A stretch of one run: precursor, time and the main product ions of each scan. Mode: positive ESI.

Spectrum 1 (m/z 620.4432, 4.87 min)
540.006[0.021]
620.443[1.000]

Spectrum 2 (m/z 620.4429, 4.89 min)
540.006[0.020]
620.443[1.000]

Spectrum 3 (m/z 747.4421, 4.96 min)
389.171[0.034]
445.233[1.000]
446.237[0.264]
447.240[0.049]

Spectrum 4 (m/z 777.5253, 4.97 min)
89.057[0.042]
133.084[0.039]
177.114[0.044]
355.283[0.814]
356.288[0.191]
389.168[0.034]
423.256[0.024]
445.234[1.000]
446.237[0.240]
447.236[0.036]

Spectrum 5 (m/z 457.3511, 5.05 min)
189.161[0.006]
207.174[0.025]
208.179[0.007]
229.159[0.009]
233.153[0.008]
247.171[0.005]
437.340[0.015]
455.353[0.104]
457.351[1.000]

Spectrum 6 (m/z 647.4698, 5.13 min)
89.056[0.097]
102.064[0.041]
124.081[0.040]
133.085[0.092]
146.093[0.051]
177.111[0.066]
221.138[0.030]
337.105[0.134]
645.445[0.069]
647.467[1.000]

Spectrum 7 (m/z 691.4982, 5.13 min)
133.082[0.044]
177.112[0.058]
184.078[0.026]
261.108[0.040]
451.268[0.138]
687.461[0.023]
689.435[0.048]
689.479[0.077]
689.544[0.036]
691.494[1.000]

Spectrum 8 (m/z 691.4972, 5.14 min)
89.060[0.027]
124.078[0.023]
133.085[0.019]
177.111[0.016]
451.274[0.048]
687.468[0.020]
688.461[0.024]
689.423[0.035]
689.470[0.027]
691.494[1.000]

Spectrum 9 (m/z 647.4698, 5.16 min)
89.056[0.076]
124.078[0.044]
133.084[0.075]
146.091[0.027]
177.110[0.048]
210.115[0.031]
337.103[0.078]
645.406[0.033]
645.440[0.028]
647.469[1.000]

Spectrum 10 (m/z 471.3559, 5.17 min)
383.329[0.076]
384.329[0.033]
409.315[0.019]
425.343[0.076]
426.338[0.029]
453.337[0.459]
454.343[0.102]
455.342[0.021]
469.338[0.040]
471.360[1.000]

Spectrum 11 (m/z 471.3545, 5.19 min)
367.301[0.092]
383.329[0.259]
410.309[0.098]
423.332[0.113]
425.340[0.186]
426.343[0.141]
433.373[0.092]
453.337[1.000]
454.341[0.223]
469.333[0.305]

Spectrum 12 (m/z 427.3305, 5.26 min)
85.019[0.245]
133.100[0.226]
213.163[0.226]
231.179[0.241]
273.220[0.405]
381.319[0.368]
393.351[0.514]
409.302[0.226]
411.366[1.000]
425.327[0.396]

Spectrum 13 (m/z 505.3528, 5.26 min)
146.085[0.015]
205.135[0.019]
223.026[0.014]
297.247[0.018]
481.254[0.013]
486.360[0.017]
502.380[0.144]
503.334[0.027]
503.374[0.043]
505.351[1.000]

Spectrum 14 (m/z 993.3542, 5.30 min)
133.083[0.215]
177.112[0.125]
413.325[0.091]
601.312[0.178]
965.543[0.051]
977.341[0.058]
991.127[0.055]
991.376[0.076]
991.569[0.049]
993.350[1.000]

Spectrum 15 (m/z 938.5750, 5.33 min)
89.055[0.088]
133.085[0.120]
177.111[0.091]
265.167[0.040]
601.310[0.160]
602.316[0.047]
935.591[0.042]
936.590[0.048]
936.829[0.101]
938.569[1.000]

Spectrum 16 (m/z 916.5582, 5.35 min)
89.057[0.078]
117.087[0.061]
133.084[0.119]
177.110[0.099]
601.309[0.172]
602.312[0.059]
905.296[0.055]
913.596[0.050]
914.812[0.165]
916.555[1.000]

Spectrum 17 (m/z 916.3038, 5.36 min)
89.056[0.121]
133.082[0.086]
144.077[0.063]
177.114[0.102]
188.100[0.051]
601.314[0.158]
872.277[0.058]
913.535[0.050]
914.584[0.079]
916.302[1.000]

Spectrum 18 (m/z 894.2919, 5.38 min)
89.057[0.080]
133.084[0.092]
166.088[0.105]
177.110[0.082]
188.103[0.082]
850.518[0.063]
851.018[0.070]
891.806[0.076]
892.586[0.062]
894.292[1.000]

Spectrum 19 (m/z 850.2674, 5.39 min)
133.084[0.127]
144.075[0.052]
177.108[0.101]
188.101[0.088]
769.634[0.063]
847.426[0.067]
847.531[0.055]
847.629[0.062]
848.544[0.159]
850.265[1.000]

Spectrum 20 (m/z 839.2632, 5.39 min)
89.056[0.070]
133.083[0.119]
144.074[0.076]
166.089[0.073]
177.110[0.148]
221.126[0.082]
254.145[0.067]
837.029[0.075]
837.512[0.100]
839.261[1.000]

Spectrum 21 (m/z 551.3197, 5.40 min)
133.085[0.016]
221.132[0.014]
421.184[0.018]
451.279[0.023]
477.241[0.046]
495.261[0.030]
548.389[0.014]
549.303[0.117]
549.370[0.044]
551.319[1.000]

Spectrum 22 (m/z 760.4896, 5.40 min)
89.057[0.071]
177.111[0.041]
221.136[0.034]
283.264[0.060]
337.108[0.030]
757.514[0.033]
758.013[0.165]
758.512[0.115]
758.578[0.053]
760.483[1.000]

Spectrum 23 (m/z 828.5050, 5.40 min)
89.057[0.093]
133.084[0.129]
144.075[0.114]
177.113[0.093]
188.103[0.129]
824.576[0.368]
825.585[0.220]
826.525[0.161]
826.773[0.166]
828.502[1.000]

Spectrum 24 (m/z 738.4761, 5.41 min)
89.057[0.048]
133.084[0.046]
177.112[0.035]
283.262[0.062]
735.393[0.057]
735.525[0.258]
735.993[0.163]
736.397[0.041]
736.506[0.182]
738.473[1.000]

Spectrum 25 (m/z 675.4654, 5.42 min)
133.085[0.032]
177.111[0.033]
284.271[0.016]
337.105[0.025]
365.134[0.019]
672.436[0.054]
672.935[0.064]
673.433[0.085]
673.477[0.052]
675.466[1.000]

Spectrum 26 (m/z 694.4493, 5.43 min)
89.055[0.032]
133.083[0.074]
177.111[0.035]
283.264[0.040]
691.366[0.741]
691.498[0.282]
691.969[0.100]
692.371[0.299]
692.484[0.168]
694.445[1.000]

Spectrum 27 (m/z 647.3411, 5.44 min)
89.057[0.012]
117.089[0.022]
133.085[0.023]
177.112[0.022]
337.107[0.039]
527.394[0.034]
528.390[0.012]
567.443[0.015]
644.452[0.012]
647.340[1.000]

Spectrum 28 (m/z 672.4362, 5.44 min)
89.056[0.067]
133.080[0.068]
149.058[0.046]
177.110[0.040]
589.427[0.552]
590.434[0.220]
669.516[0.052]
669.956[0.099]
670.452[0.095]
672.435[1.000]

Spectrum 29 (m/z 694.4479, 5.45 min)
133.084[0.026]
571.414[0.036]
691.367[1.000]
691.498[0.482]
691.974[0.075]
692.370[0.395]
692.499[0.236]
692.589[0.026]
694.448[0.413]

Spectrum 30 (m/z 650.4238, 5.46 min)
89.056[0.039]
133.083[0.034]
337.105[0.119]
527.385[0.037]
647.341[1.000]
647.470[0.560]
647.940[0.037]
648.346[0.367]
648.473[0.264]
650.421[0.628]

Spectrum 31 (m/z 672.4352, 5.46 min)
89.055[0.044]
133.082[0.048]
177.117[0.041]
589.428[1.000]
590.432[0.511]
591.433[0.080]
669.450[0.051]
669.961[0.113]
670.464[0.068]
672.434[0.989]

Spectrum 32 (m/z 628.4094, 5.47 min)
89.057[0.029]
133.085[0.067]
177.111[0.048]
221.139[0.029]
545.404[0.378]
546.406[0.151]
625.482[0.040]
625.932[0.080]
626.433[0.058]
628.408[1.000]

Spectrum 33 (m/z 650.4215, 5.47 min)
133.083[0.048]
337.105[0.179]
338.108[0.028]
567.450[0.044]
647.342[1.000]
647.471[0.743]
647.940[0.058]
648.344[0.405]
648.472[0.313]
650.421[0.602]

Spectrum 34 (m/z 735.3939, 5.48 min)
133.083[0.025]
309.281[0.029]
615.447[0.022]
655.494[0.015]
731.447[0.015]
731.525[0.051]
731.945[0.030]
732.528[0.022]
733.513[0.040]
735.392[1.000]

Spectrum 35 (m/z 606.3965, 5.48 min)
133.083[0.022]
166.087[0.023]
177.113[0.036]
595.909[0.038]
603.315[0.061]
603.445[1.000]
603.918[0.096]
604.319[0.024]
604.448[0.442]
606.395[0.998]

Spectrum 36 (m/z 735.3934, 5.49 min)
133.087[0.021]
615.441[0.043]
634.457[0.020]
655.504[0.027]
731.470[0.023]
731.528[0.047]
732.467[0.026]
732.530[0.043]
733.492[0.026]
735.393[1.000]

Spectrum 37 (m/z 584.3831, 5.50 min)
89.057[0.046]
133.085[0.065]
177.112[0.043]
221.138[0.042]
573.399[0.025]
573.890[0.027]
581.448[0.026]
581.908[0.068]
582.399[0.062]
584.382[1.000]

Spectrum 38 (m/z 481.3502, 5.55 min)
204.178[0.011]
210.121[0.013]
239.236[0.021]
247.170[0.011]
378.298[0.013]
461.366[0.014]
462.338[0.015]
478.343[0.041]
479.335[0.032]
481.353[1.000]

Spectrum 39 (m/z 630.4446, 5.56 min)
117.089[0.687]
157.102[0.424]
175.131[0.632]
186.125[1.000]
215.146[0.531]
233.177[0.397]
244.167[0.438]
273.184[0.312]
302.211[0.278]
627.449[0.352]

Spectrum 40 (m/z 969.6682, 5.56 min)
133.088[0.022]
157.120[0.032]
175.133[0.039]
204.151[0.024]
233.170[0.040]
523.357[0.022]
965.660[0.064]
966.670[0.044]
967.651[0.063]
969.668[1.000]

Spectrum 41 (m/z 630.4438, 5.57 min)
81.026[0.318]
115.073[0.347]
117.087[0.498]
175.131[0.398]
186.123[1.000]
215.147[0.568]
244.169[0.427]
273.187[0.324]
425.374[0.278]
628.438[0.305]

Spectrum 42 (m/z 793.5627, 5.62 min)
89.054[0.021]
184.071[0.021]
299.059[0.021]
337.101[0.025]
437.231[0.022]
789.574[0.060]
790.555[0.054]
791.494[0.023]
791.553[0.038]
793.565[1.000]

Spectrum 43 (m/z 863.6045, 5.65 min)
99.076[0.009]
445.364[0.009]
807.463[0.009]
859.574[0.019]
859.661[0.011]
860.598[0.015]
860.662[0.012]
861.537[0.029]
861.596[0.027]
863.606[1.000]

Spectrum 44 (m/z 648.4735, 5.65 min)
108.083[0.469]
115.072[0.317]
117.088[0.875]
137.106[0.480]
166.128[0.446]
175.132[1.000]
204.152[0.463]
233.176[0.599]
262.199[0.234]
337.105[0.852]

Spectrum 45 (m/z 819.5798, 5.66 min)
117.089[0.009]
365.129[0.008]
815.622[0.018]
816.572[0.007]
816.633[0.009]
817.041[0.007]
817.400[0.007]
817.531[0.025]
817.600[0.008]
819.579[1.000]

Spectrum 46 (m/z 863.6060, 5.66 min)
547.359[0.017]
553.438[0.017]
859.601[0.016]
860.030[0.025]
860.449[0.019]
860.513[0.018]
860.602[0.017]
861.555[0.063]
861.605[0.042]
863.604[1.000]

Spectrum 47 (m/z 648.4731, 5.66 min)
99.078[0.444]
108.083[0.623]
115.072[0.274]
117.088[0.966]
137.104[0.404]
166.129[0.241]
175.131[1.000]
204.155[0.360]
233.174[0.701]
337.106[0.747]

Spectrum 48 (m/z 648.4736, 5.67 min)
99.077[0.269]
108.082[0.584]
117.088[1.000]
137.105[0.600]
157.120[0.265]
166.127[0.445]
175.132[0.934]
204.154[0.349]
233.175[0.640]
337.105[0.754]

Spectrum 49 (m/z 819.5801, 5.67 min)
133.083[0.010]
175.126[0.016]
291.224[0.012]
798.604[0.009]
815.580[0.010]
815.625[0.018]
816.397[0.013]
816.591[0.013]
817.543[0.031]
819.579[1.000]

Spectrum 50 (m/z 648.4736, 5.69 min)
108.083[0.509]
115.073[0.268]
117.088[1.000]
137.104[0.470]
157.120[0.245]
166.126[0.398]
175.131[0.642]
233.174[0.548]
291.215[0.326]
337.105[0.662]

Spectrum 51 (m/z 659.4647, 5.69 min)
117.087[0.537]
157.100[0.572]
175.131[0.506]
186.124[1.000]
215.145[0.798]
244.166[0.708]
273.190[0.414]
389.250[0.405]
447.291[0.329]
657.486[0.979]

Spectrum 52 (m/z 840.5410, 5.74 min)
89.056[0.017]
117.089[0.019]
133.084[0.035]
188.102[0.026]
836.568[0.045]
837.511[0.016]
837.592[0.022]
838.060[0.146]
838.565[0.127]
840.540[1.000]

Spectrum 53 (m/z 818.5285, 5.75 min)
89.057[0.024]
133.084[0.032]
144.075[0.020]
177.110[0.025]
221.136[0.016]
785.522[0.014]
786.034[0.020]
816.049[0.106]
816.551[0.143]
818.528[1.000]

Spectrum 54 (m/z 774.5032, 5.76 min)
89.055[0.019]
133.084[0.027]
144.075[0.014]
166.090[0.021]
177.111[0.021]
459.324[0.020]
763.514[0.012]
772.022[0.105]
772.527[0.111]
774.502[1.000]

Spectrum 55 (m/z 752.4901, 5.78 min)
89.057[0.016]
133.083[0.024]
177.111[0.021]
188.103[0.010]
210.118[0.009]
221.135[0.010]
741.999[0.014]
750.009[0.095]
750.513[0.102]
752.488[1.000]

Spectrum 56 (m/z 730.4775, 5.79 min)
89.056[0.021]
133.084[0.027]
166.087[0.011]
177.111[0.018]
188.103[0.011]
221.137[0.010]
719.480[0.012]
728.000[0.100]
728.499[0.084]
730.475[1.000]

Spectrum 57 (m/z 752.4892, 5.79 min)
89.056[0.017]
133.084[0.024]
166.088[0.016]
177.111[0.027]
719.987[0.012]
741.493[0.016]
742.000[0.015]
750.009[0.113]
750.515[0.102]
752.489[1.000]

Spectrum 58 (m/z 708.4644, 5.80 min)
89.056[0.023]
133.083[0.027]
166.088[0.013]
177.110[0.024]
188.102[0.011]
697.473[0.015]
697.974[0.010]
705.984[0.096]
706.486[0.075]
708.463[1.000]

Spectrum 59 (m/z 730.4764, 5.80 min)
89.057[0.017]
133.084[0.024]
144.075[0.017]
177.111[0.021]
697.468[0.013]
697.975[0.013]
719.485[0.015]
727.998[0.102]
728.497[0.090]
730.476[1.000]

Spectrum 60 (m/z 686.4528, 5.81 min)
89.056[0.029]
117.089[0.016]
133.084[0.034]
177.112[0.030]
186.124[0.015]
221.138[0.014]
273.186[0.013]
683.972[0.069]
684.472[0.067]
686.450[1.000]

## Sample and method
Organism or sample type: Homo sapiens
Acquired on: maXis
Clinical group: healthy
Material: skin
Title: DrugMetabolism
Keywords: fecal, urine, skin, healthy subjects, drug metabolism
